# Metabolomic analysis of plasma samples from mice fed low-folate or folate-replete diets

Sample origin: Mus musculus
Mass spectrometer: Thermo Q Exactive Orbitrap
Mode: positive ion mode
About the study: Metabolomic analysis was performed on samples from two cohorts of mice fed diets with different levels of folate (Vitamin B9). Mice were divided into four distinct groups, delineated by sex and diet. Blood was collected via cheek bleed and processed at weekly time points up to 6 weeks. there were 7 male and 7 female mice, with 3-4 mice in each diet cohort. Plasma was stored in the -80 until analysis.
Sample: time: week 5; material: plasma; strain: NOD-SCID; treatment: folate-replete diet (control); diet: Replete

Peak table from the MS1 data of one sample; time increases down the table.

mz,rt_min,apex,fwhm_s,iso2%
323.206,2.06,2.8e5,6,-
410.326,2.06,2.6e5,10,-
342.264,2.06,2.5e5,12,-
243.207,2.06,2.3e5,7,-
213.113,2.06,1.1e5,5,-
166.144,2.08,4.0e5,7,-
598.317,2.08,2.6e5,15,-
799.667,2.08,2.3e5,15,-
138.128,2.08,2.1e5,6,-
610.539,2.08,2.0e5,9,-
172.153,2.08,1.7e5,25,-
175.148,2.08,1.6e5,6,-
163.148,2.10,5.2e5,8,-
357.279,2.10,3.4e5,8,-
245.175,2.10,3.0e5,8,-
552.330,2.10,2.8e5,14,-
266.173,2.10,2.8e5,7,-
252.069,2.10,2.5e5,9,-
628.537,2.10,2.5e5,19,-
111.055,2.10,2.2e5,6,-
887.562,2.10,2.0e5,5,-
801.682,2.10,1.7e5,26,-
593.333,2.12,4.3e5,9,-
311.222,2.12,3.4e5,6,-
177.127,2.12,2.3e5,14,-
124.112,2.12,2.3e5,7,-
83.060,2.14,6.4e5,199,-
327.201,2.14,6.1e5,9,-
498.289,2.14,4.7e5,9,-
211.144,2.14,4.4e5,9,-
158.118,2.14,4.4e5,13,-
462.267,2.14,4.1e5,9,-
316.248,2.14,3.3e5,7,-
157.084,2.14,3.1e5,10,-
198.112,2.14,2.9e5,8,-
384.221,2.14,2.7e5,14,-
586.274,2.14,2.3e5,15,-
638.571,2.14,2.1e5,27,-
816.641,2.14,2.0e5,19,-
139.112,2.14,2.0e5,20,-
